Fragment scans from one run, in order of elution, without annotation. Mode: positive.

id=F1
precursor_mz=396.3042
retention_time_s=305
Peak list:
81.037, 4;
109.073, 3;
135.091, 4;
137.108, 4;
219.197, 4;
236.221, 100;
237.226, 16;
378.291, 7;
396.305, 25
//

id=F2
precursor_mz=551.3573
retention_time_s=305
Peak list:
120.053, 4;
136.088, 20;
180.081, 100;
181.087, 10;
259.167, 25;
260.168, 10;
303.159, 6;
305.175, 24;
306.176, 8;
551.352, 5
//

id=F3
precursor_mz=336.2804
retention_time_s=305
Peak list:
98.038, 4;
109.074, 10;
113.032, 7;
121.075, 7;
122.071, 9;
135.090, 6;
161.109, 7;
164.999, 4;
187.094, 4;
203.017, 13;
233.211, 6;
236.221, 56;
264.202, 5;
278.237, 10;
279.237, 4;
294.155, 4;
334.266, 14;
336.281, 100
//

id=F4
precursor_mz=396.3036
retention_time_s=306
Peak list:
81.038, 4;
121.076, 4;
135.092, 4;
236.221, 100;
237.224, 21;
378.286, 4;
396.303, 27
//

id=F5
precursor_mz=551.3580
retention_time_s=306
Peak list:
121.063, 4;
126.067, 6;
136.088, 33;
137.092, 7;
138.069, 3;
180.082, 100;
181.083, 11;
182.088, 3;
259.165, 29;
303.157, 4;
305.175, 28;
306.184, 6;
507.308, 4;
549.297, 4;
549.371, 6;
551.352, 7
//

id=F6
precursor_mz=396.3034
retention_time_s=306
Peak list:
81.038, 5;
95.057, 9;
121.074, 5;
135.093, 7;
219.195, 3;
236.222, 100;
237.225, 14;
378.290, 4;
396.304, 27
//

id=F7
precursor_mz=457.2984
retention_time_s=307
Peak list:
93.040, 4;
95.056, 3;
107.057, 3;
145.080, 3;
167.067, 3;
167.095, 6;
169.076, 3;
180.085, 3;
192.159, 3;
255.199, 3;
285.230, 4;
294.228, 12;
319.251, 3;
394.325, 3;
439.280, 3;
454.325, 5;
455.347, 9;
457.301, 100
//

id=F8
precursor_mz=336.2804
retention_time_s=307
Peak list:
83.019, 6;
95.056, 6;
99.052, 3;
109.075, 4;
117.970, 3;
123.091, 5;
135.094, 6;
136.060, 3;
175.092, 3;
180.080, 4;
203.013, 4;
236.219, 23;
275.165, 3;
278.234, 17;
279.238, 5;
307.225, 3;
334.261, 6;
336.280, 100
//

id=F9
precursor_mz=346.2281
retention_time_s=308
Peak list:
81.038, 2;
83.053, 4;
109.033, 4;
113.033, 2;
115.047, 2;
119.059, 4;
123.018, 23;
149.036, 7;
150.040, 4;
163.051, 4;
193.027, 3;
201.149, 2;
217.967, 2;
220.164, 2;
235.156, 4;
259.177, 3;
273.136, 2;
346.228, 100
//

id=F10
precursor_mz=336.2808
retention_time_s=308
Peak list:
81.037, 5;
83.016, 7;
93.041, 7;
95.057, 3;
112.961, 3;
117.050, 3;
121.080, 4;
136.087, 3;
137.110, 5;
173.035, 4;
174.986, 3;
215.156, 4;
232.202, 3;
236.219, 8;
278.233, 5;
318.150, 5;
334.255, 4;
336.279, 100
//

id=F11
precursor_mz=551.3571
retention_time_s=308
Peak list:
120.054, 5;
121.062, 4;
124.049, 7;
136.089, 32;
137.091, 5;
180.081, 89;
181.085, 11;
259.167, 100;
260.169, 19;
261.172, 4;
301.179, 10;
303.163, 7;
305.173, 25;
306.181, 5;
426.269, 10;
427.281, 4;
549.349, 3;
551.360, 5
//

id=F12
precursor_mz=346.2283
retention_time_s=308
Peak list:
93.040, 7;
107.023, 10;
109.076, 9;
123.017, 32;
161.046, 10;
171.038, 10;
172.058, 7;
193.026, 12;
208.070, 8;
214.908, 9;
216.101, 10;
227.121, 7;
243.011, 8;
297.890, 7;
301.070, 8;
336.211, 8;
344.304, 9;
346.227, 100
//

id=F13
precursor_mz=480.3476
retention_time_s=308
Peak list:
96.997, 8;
123.057, 8;
133.079, 10;
144.038, 8;
158.057, 10;
165.071, 20;
181.084, 9;
186.059, 11;
206.086, 40;
313.201, 8;
368.216, 8;
425.306, 8;
444.281, 9;
462.338, 69;
463.353, 27;
477.310, 10;
478.314, 8;
480.349, 100
//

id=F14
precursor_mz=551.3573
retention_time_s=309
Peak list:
124.050, 6;
136.087, 50;
137.091, 5;
180.081, 81;
181.085, 10;
259.167, 100;
260.170, 19;
301.178, 7;
305.174, 29;
306.178, 4;
426.269, 10;
551.358, 9
//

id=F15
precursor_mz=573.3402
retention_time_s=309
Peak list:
146.035, 9;
148.051, 13;
180.083, 3;
202.064, 50;
203.071, 4;
281.150, 14;
313.136, 5;
315.157, 56;
316.159, 9;
323.162, 4;
327.161, 22;
328.159, 6;
446.233, 2;
448.250, 5;
451.095, 2;
535.276, 2;
571.324, 10;
573.338, 100
//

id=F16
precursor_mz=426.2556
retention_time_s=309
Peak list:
81.039, 4;
93.040, 4;
95.055, 4;
180.083, 5;
191.087, 3;
211.187, 5;
216.039, 5;
254.241, 5;
285.231, 100;
286.231, 20;
365.195, 7;
369.305, 3;
388.327, 5;
397.079, 3;
406.307, 8;
408.241, 12;
409.245, 4;
426.260, 28
//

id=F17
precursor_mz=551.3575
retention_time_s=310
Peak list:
124.049, 4;
136.087, 39;
137.091, 5;
180.082, 80;
181.085, 9;
259.167, 100;
260.170, 19;
301.178, 6;
305.174, 36;
306.178, 7;
426.268, 12;
427.271, 5;
551.358, 9
//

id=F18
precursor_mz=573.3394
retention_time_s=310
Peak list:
124.050, 2;
146.036, 8;
148.050, 11;
180.080, 2;
202.065, 48;
203.068, 3;
269.148, 2;
281.147, 7;
315.156, 48;
316.160, 9;
323.161, 4;
324.159, 2;
327.158, 20;
328.159, 2;
448.256, 2;
479.292, 2;
571.340, 4;
573.339, 100
//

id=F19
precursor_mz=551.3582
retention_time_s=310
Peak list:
124.050, 4;
136.088, 40;
137.092, 5;
180.082, 81;
181.085, 6;
259.167, 100;
260.169, 18;
301.180, 5;
305.175, 33;
306.176, 6;
426.271, 11;
551.357, 9
//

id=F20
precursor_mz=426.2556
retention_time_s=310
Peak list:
81.005, 3;
85.071, 4;
154.990, 5;
184.056, 4;
254.232, 10;
285.229, 100;
286.234, 13;
365.197, 7;
406.306, 9;
408.242, 14;
410.294, 3;
412.330, 4;
426.260, 31
//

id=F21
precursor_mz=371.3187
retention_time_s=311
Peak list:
212.220, 5;
268.250, 100;
269.253, 18;
371.321, 11
//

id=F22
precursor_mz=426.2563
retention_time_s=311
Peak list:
121.003, 6;
121.074, 10;
135.056, 10;
154.990, 13;
185.058, 6;
206.064, 7;
221.138, 7;
254.230, 6;
285.231, 100;
286.234, 17;
287.225, 7;
333.065, 7;
406.312, 35;
408.243, 38;
409.249, 6;
409.290, 10;
412.320, 7;
426.256, 39
//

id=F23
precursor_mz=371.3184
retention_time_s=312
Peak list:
212.221, 10;
268.250, 100;
269.253, 18;
371.318, 10
//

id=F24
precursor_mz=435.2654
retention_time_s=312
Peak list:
76.006, 3;
81.038, 3;
125.066, 2;
189.141, 3;
253.186, 2;
295.143, 2;
295.251, 3;
333.228, 7;
344.221, 2;
357.227, 4;
375.247, 5;
415.314, 3;
416.304, 4;
417.316, 4;
433.114, 2;
433.248, 23;
433.310, 4;
435.266, 100
//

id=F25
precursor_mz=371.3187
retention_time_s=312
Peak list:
212.220, 17;
268.251, 100;
269.253, 17;
357.269, 4;
371.318, 12
//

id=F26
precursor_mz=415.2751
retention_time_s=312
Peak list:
81.038, 2;
119.058, 1;
135.090, 2;
147.090, 2;
209.130, 2;
215.157, 3;
247.157, 2;
256.249, 3;
319.254, 2;
341.229, 1;
357.265, 17;
358.270, 8;
394.758, 2;
395.218, 2;
398.315, 2;
413.226, 3;
413.293, 2;
415.275, 100
//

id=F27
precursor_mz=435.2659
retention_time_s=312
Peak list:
163.129, 3;
295.138, 3;
295.252, 3;
333.231, 6;
357.270, 26;
358.273, 5;
395.217, 19;
396.222, 4;
403.758, 3;
412.269, 6;
412.769, 3;
413.228, 15;
414.231, 5;
416.310, 3;
431.241, 13;
432.243, 5;
433.255, 9;
435.266, 100
//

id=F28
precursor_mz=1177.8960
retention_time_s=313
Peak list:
339.258, 7;
357.270, 100;
358.273, 27;
359.276, 3;
375.282, 12;
376.285, 3;
785.596, 29;
786.601, 16;
787.605, 4
//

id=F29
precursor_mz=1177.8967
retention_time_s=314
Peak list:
195.119, 4;
215.162, 6;
221.136, 4;
243.195, 5;
247.154, 5;
261.170, 3;
275.187, 4;
321.247, 5;
339.258, 16;
340.262, 4;
357.270, 100;
358.273, 56;
359.276, 7;
375.282, 24;
376.285, 6;
785.598, 46;
786.602, 30;
787.605, 10
//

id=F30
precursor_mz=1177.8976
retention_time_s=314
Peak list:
195.119, 5;
215.162, 7;
221.136, 5;
243.195, 5;
247.154, 6;
261.170, 4;
275.187, 4;
321.247, 6;
339.258, 17;
340.262, 4;
357.270, 100;
358.273, 60;
359.276, 8;
375.282, 26;
376.285, 7;
785.598, 46;
786.602, 31;
787.606, 10
//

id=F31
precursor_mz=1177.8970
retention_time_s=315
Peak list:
195.119, 3;
215.162, 5;
221.137, 3;
243.195, 3;
247.154, 3;
321.247, 4;
339.258, 13;
340.261, 3;
357.270, 100;
358.273, 44;
359.276, 5;
375.282, 20;
376.285, 5;
785.598, 47;
786.601, 29;
787.605, 8
//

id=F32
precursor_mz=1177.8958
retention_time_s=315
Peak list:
339.258, 7;
357.270, 100;
358.273, 26;
359.276, 3;
375.282, 12;
376.286, 3;
785.597, 59;
786.601, 32;
787.604, 9
//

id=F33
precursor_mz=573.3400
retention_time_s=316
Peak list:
136.087, 3;
146.034, 11;
148.050, 14;
202.066, 58;
203.070, 6;
281.149, 8;
283.164, 3;
315.157, 53;
316.159, 11;
323.162, 3;
327.157, 23;
328.163, 3;
448.253, 2;
573.341, 100
//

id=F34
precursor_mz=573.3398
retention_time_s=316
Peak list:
146.034, 5;
148.052, 8;
149.052, 1;
202.065, 34;
203.068, 3;
281.149, 4;
315.158, 33;
316.159, 5;
317.159, 1;
323.161, 1;
327.156, 17;
328.159, 3;
357.270, 1;
448.250, 2;
571.359, 1;
573.341, 100
//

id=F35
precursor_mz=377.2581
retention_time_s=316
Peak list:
95.056, 7;
119.059, 6;
121.075, 7;
133.078, 7;
135.092, 8;
147.093, 11;
149.109, 8;
161.110, 11;
175.127, 7;
195.120, 6;
201.145, 8;
215.162, 10;
261.170, 6;
339.260, 15;
357.270, 100;
358.272, 40;
359.276, 8;
377.259, 73
//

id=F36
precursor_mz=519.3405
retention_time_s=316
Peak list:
123.030, 4;
141.042, 40;
142.044, 2;
165.069, 1;
395.220, 4;
413.230, 3;
417.306, 6;
418.304, 2;
431.241, 5;
449.252, 6;
450.254, 1;
459.317, 9;
460.322, 2;
467.255, 2;
477.254, 1;
517.311, 3;
517.389, 3;
519.341, 100
//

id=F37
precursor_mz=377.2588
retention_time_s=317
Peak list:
81.038, 3;
121.076, 3;
133.077, 4;
135.092, 6;
147.094, 2;
149.111, 3;
161.111, 3;
175.126, 3;
189.143, 2;
215.163, 3;
247.155, 4;
261.168, 3;
275.189, 2;
339.260, 7;
357.270, 55;
358.274, 22;
359.276, 2;
377.258, 100
//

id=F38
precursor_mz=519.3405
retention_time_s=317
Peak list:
123.029, 2;
141.042, 47;
142.043, 4;
417.304, 8;
418.307, 4;
431.236, 2;
432.242, 2;
449.252, 5;
459.320, 5;
460.322, 2;
517.313, 3;
517.373, 4;
519.340, 100
//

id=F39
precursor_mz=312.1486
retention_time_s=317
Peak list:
86.066, 8;
112.049, 57;
115.027, 7;
131.022, 5;
138.067, 8;
141.046, 54;
142.051, 11;
161.035, 5;
169.044, 81;
170.045, 11;
187.060, 6;
197.041, 33;
199.056, 21;
227.053, 100;
228.057, 14;
229.059, 5;
254.240, 6;
312.148, 82
//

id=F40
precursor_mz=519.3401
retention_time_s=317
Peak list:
123.029, 2;
141.042, 37;
142.045, 2;
417.305, 5;
418.312, 2;
431.242, 2;
459.316, 4;
460.320, 2;
517.322, 1;
517.368, 1;
519.340, 100
//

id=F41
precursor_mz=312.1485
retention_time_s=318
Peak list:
112.049, 34;
115.027, 8;
116.037, 6;
131.024, 13;
141.046, 71;
142.050, 7;
159.020, 7;
161.038, 11;
164.083, 7;
169.043, 78;
177.143, 5;
197.041, 24;
199.056, 28;
227.053, 100;
228.059, 8;
235.141, 6;
275.190, 6;
312.148, 96
//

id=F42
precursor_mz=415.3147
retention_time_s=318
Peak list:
119.060, 6;
133.078, 4;
145.080, 7;
159.094, 6;
171.097, 5;
173.112, 4;
199.130, 4;
213.147, 5;
239.163, 4;
289.207, 4;
315.221, 3;
379.296, 3;
397.304, 100;
398.306, 27;
399.308, 3;
415.314, 55
//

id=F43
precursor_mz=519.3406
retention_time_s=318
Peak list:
123.029, 2;
141.042, 46;
142.045, 3;
417.303, 6;
418.307, 3;
459.320, 3;
517.313, 2;
517.386, 2;
519.340, 100
//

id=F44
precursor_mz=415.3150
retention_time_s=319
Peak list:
119.056, 4;
133.076, 5;
135.092, 4;
145.077, 12;
159.093, 10;
199.129, 4;
213.148, 9;
227.162, 5;
239.162, 4;
255.198, 4;
287.189, 4;
303.221, 4;
315.220, 5;
379.293, 5;
397.303, 100;
398.306, 26;
399.311, 9;
415.314, 57
//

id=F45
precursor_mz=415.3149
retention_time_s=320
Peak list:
133.077, 5;
145.078, 6;
159.095, 6;
161.111, 6;
171.092, 4;
173.110, 5;
199.128, 5;
213.146, 7;
227.162, 9;
239.164, 5;
241.177, 6;
255.195, 8;
287.188, 4;
303.219, 4;
397.303, 100;
398.306, 27;
399.308, 4;
415.315, 39
//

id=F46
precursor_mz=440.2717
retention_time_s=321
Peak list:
216.048, 4;
268.250, 7;
299.246, 100;
300.250, 20;
301.254, 3;
379.217, 4;
422.261, 13;
440.272, 25
//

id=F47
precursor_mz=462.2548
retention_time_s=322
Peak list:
120.941, 14;
123.055, 12;
125.072, 12;
136.058, 10;
173.114, 14;
194.979, 14;
299.243, 19;
300.248, 13;
308.284, 18;
401.199, 22;
410.326, 15;
419.212, 74;
446.344, 25;
446.414, 14;
459.308, 17;
459.340, 47;
460.340, 44;
462.254, 100
//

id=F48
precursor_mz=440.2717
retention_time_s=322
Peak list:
95.056, 3;
154.988, 3;
216.046, 4;
268.251, 7;
299.246, 100;
300.250, 20;
379.216, 10;
422.261, 21;
423.263, 4;
440.272, 38
//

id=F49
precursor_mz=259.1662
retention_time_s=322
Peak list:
84.050, 5;
122.072, 5;
134.074, 7;
136.907, 15;
185.107, 5;
186.054, 5;
188.087, 6;
192.942, 5;
200.076, 10;
201.082, 7;
210.948, 9;
215.100, 15;
229.116, 15;
230.124, 15;
242.135, 9;
247.147, 12;
251.137, 5;
259.167, 100
//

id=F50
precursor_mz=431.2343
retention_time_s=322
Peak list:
141.039, 6;
149.112, 5;
175.127, 4;
195.123, 5;
259.194, 4;
283.277, 4;
323.265, 6;
327.152, 4;
329.208, 5;
341.275, 4;
353.199, 5;
358.275, 4;
397.301, 8;
415.288, 4;
415.325, 5;
416.308, 7;
429.263, 5;
431.236, 100
//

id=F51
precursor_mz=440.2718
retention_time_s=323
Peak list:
154.987, 4;
216.047, 4;
268.251, 7;
299.246, 100;
300.250, 15;
379.216, 9;
422.260, 20;
423.266, 5;
440.273, 43
//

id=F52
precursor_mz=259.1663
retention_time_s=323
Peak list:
118.897, 7;
122.072, 9;
136.907, 27;
138.061, 6;
151.051, 6;
172.927, 7;
186.060, 8;
188.087, 9;
198.071, 9;
199.074, 6;
202.104, 5;
210.951, 8;
215.101, 13;
229.117, 8;
230.126, 12;
240.253, 11;
247.151, 12;
259.164, 100
//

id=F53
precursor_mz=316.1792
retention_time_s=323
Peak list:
81.002, 10;
83.018, 5;
84.049, 6;
86.066, 28;
99.050, 9;
112.047, 7;
131.058, 6;
135.019, 47;
137.111, 5;
147.056, 6;
153.106, 9;
154.100, 6;
185.113, 5;
194.137, 7;
231.084, 10;
265.150, 5;
299.046, 5;
316.179, 100
//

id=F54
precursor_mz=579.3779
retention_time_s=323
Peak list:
146.036, 19;
159.069, 23;
188.051, 70;
192.047, 12;
199.129, 10;
205.079, 62;
206.085, 14;
208.111, 15;
239.161, 9;
257.177, 10;
321.241, 18;
339.254, 13;
543.358, 100;
544.360, 50;
561.369, 44;
562.365, 11;
577.374, 9;
579.373, 32
//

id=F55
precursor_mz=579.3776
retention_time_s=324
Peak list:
119.059, 9;
144.058, 12;
159.070, 22;
188.051, 92;
189.057, 10;
201.141, 12;
205.079, 41;
215.167, 13;
297.206, 16;
321.245, 12;
322.252, 10;
339.256, 13;
543.359, 100;
544.360, 23;
561.365, 48;
562.361, 16;
577.327, 11;
579.372, 40
//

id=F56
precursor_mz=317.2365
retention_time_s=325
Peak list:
79.020, 10;
81.002, 17;
81.038, 21;
83.054, 14;
93.040, 14;
95.056, 14;
99.053, 33;
109.075, 31;
121.078, 10;
131.062, 12;
133.077, 26;
135.019, 21;
147.096, 10;
161.109, 12;
163.125, 10;
171.097, 10;
301.242, 20;
317.237, 100
//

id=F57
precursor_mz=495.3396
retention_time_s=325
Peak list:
103.012, 3;
121.074, 3;
141.042, 56;
161.955, 3;
184.058, 4;
210.069, 4;
290.274, 3;
333.296, 3;
336.280, 13;
337.287, 4;
393.302, 10;
435.311, 4;
436.332, 3;
477.284, 3;
477.328, 7;
493.296, 4;
493.366, 3;
495.338, 100
//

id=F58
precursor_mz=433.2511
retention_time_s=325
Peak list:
136.906, 4;
138.910, 2;
141.042, 6;
147.095, 3;
157.080, 2;
207.121, 5;
252.163, 2;
305.232, 3;
331.218, 4;
355.204, 3;
373.218, 6;
397.296, 3;
399.281, 2;
415.269, 2;
416.312, 6;
417.318, 3;
431.232, 34;
433.249, 100
//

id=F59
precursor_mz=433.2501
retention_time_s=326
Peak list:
93.043, 3;
121.076, 3;
123.050, 2;
136.908, 7;
141.042, 6;
156.073, 3;
173.111, 3;
331.215, 6;
373.227, 8;
374.242, 3;
383.317, 2;
397.298, 4;
399.175, 3;
415.311, 3;
416.309, 3;
431.236, 59;
431.334, 4;
433.250, 100
//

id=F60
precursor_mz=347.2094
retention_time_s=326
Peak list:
80.016, 5;
97.038, 6;
133.076, 5;
135.055, 5;
151.060, 6;
161.073, 6;
187.090, 5;
198.055, 6;
200.025, 6;
209.103, 6;
212.223, 7;
213.130, 5;
214.238, 5;
215.093, 6;
269.103, 5;
309.009, 6;
345.216, 6;
347.209, 100
//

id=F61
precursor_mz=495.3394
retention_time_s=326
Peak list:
141.042, 40;
142.046, 5;
156.057, 3;
159.096, 2;
163.124, 2;
184.053, 2;
193.102, 3;
240.968, 2;
299.247, 2;
336.283, 9;
393.305, 7;
394.306, 4;
435.312, 3;
439.169, 2;
445.324, 2;
453.325, 2;
493.326, 4;
495.338, 100
//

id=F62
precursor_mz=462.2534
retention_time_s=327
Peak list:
120.941, 5;
151.052, 3;
194.981, 5;
299.245, 11;
300.245, 3;
309.291, 3;
326.292, 4;
401.197, 10;
402.199, 3;
419.209, 45;
420.209, 13;
443.260, 3;
446.341, 8;
446.415, 7;
459.337, 11;
460.269, 3;
460.343, 4;
462.255, 100
//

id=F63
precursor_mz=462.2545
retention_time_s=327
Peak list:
120.937, 7;
149.040, 6;
149.071, 9;
194.984, 8;
239.172, 7;
274.101, 6;
284.285, 7;
299.247, 42;
300.250, 8;
326.308, 7;
401.200, 12;
419.211, 72;
420.209, 16;
446.340, 20;
446.401, 9;
459.337, 32;
460.343, 10;
462.256, 100
//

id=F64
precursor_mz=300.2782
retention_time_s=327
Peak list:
83.053, 9;
95.060, 4;
119.064, 5;
136.906, 6;
175.133, 4;
177.141, 4;
254.266, 7;
256.058, 8;
257.061, 7;
271.201, 5;
281.261, 5;
282.268, 100;
283.123, 4;
283.272, 28;
284.058, 4;
284.279, 8;
298.131, 6;
300.277, 16
//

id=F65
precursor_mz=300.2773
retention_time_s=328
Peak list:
76.964, 3;
81.038, 4;
84.929, 3;
95.056, 5;
121.050, 3;
133.076, 4;
198.041, 4;
252.256, 7;
255.195, 4;
256.053, 5;
265.250, 4;
270.265, 4;
282.266, 100;
283.134, 4;
283.270, 32;
285.293, 4;
298.258, 5;
300.277, 6
//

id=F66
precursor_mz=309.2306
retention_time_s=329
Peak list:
79.023, 36;
81.038, 66;
91.024, 19;
93.040, 57;
95.056, 100;
106.042, 10;
107.057, 14;
109.075, 44;
119.059, 9;
121.074, 24;
133.077, 9;
135.092, 27;
149.110, 16;
159.093, 9;
175.128, 10;
189.144, 13;
249.211, 9;
307.212, 15
//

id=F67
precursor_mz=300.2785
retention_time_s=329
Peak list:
83.054, 6;
95.054, 6;
109.073, 5;
121.075, 5;
123.056, 3;
151.991, 3;
192.934, 4;
220.127, 3;
252.253, 17;
254.265, 5;
264.255, 8;
282.267, 100;
283.270, 14;
290.154, 3
//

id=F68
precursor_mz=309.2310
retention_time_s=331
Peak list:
79.023, 20;
81.038, 100;
83.053, 30;
93.040, 55;
95.056, 81;
97.035, 10;
107.058, 62;
109.074, 16;
111.052, 14;
117.042, 10;
121.076, 41;
123.090, 12;
136.096, 12;
161.117, 13;
240.041, 12;
291.217, 12;
307.212, 14;
309.228, 20
//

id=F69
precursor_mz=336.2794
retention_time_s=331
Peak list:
81.001, 93;
81.038, 16;
93.040, 12;
95.020, 20;
95.054, 13;
109.074, 18;
113.035, 16;
121.077, 22;
137.109, 27;
147.093, 21;
169.070, 13;
199.126, 19;
217.182, 14;
289.237, 11;
299.228, 21;
317.240, 83;
318.262, 19;
336.281, 100
//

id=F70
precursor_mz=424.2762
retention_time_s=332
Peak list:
145.077, 3;
147.092, 4;
148.043, 3;
154.987, 9;
189.155, 3;
190.099, 3;
198.031, 4;
252.252, 58;
253.256, 16;
254.258, 4;
270.269, 18;
271.275, 4;
285.228, 3;
350.239, 6;
381.237, 4;
406.269, 19;
407.260, 5;
424.276, 100
//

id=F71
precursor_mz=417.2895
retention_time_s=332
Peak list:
101.032, 6;
106.021, 42;
109.073, 7;
116.007, 10;
121.074, 6;
145.037, 54;
163.050, 27;
173.109, 6;
187.126, 6;
237.206, 28;
266.233, 9;
312.243, 100;
313.241, 14;
381.269, 9;
399.280, 47;
400.285, 12;
415.230, 6;
415.271, 6
//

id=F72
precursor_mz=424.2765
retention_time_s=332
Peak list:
92.993, 2;
109.075, 2;
142.001, 5;
147.056, 3;
154.987, 2;
172.090, 3;
189.145, 3;
198.033, 2;
252.253, 29;
253.258, 9;
270.265, 9;
331.217, 2;
391.276, 2;
395.041, 2;
406.273, 6;
407.270, 3;
422.289, 3;
424.276, 100
//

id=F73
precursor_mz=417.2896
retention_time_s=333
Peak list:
83.057, 6;
97.073, 10;
106.023, 35;
116.007, 8;
145.039, 40;
163.054, 24;
215.120, 7;
237.203, 17;
266.237, 8;
312.243, 100;
313.247, 21;
314.245, 6;
321.265, 7;
381.266, 16;
399.273, 33;
399.323, 6;
400.288, 7;
415.276, 7
//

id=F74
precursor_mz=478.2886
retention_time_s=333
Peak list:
95.021, 21;
119.057, 19;
165.071, 23;
175.126, 17;
181.079, 12;
191.161, 12;
203.160, 13;
247.157, 13;
263.228, 20;
277.243, 37;
297.194, 13;
306.267, 18;
308.279, 12;
337.264, 100;
338.268, 28;
460.271, 20;
476.321, 13;
478.288, 54
//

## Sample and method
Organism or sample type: Homo sapiens
Instrument: maXis
Material: feces on swab
Treatment: storage in 100% ethanol
Data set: 20200205 FecalKit LCMS Evaluation
Accession: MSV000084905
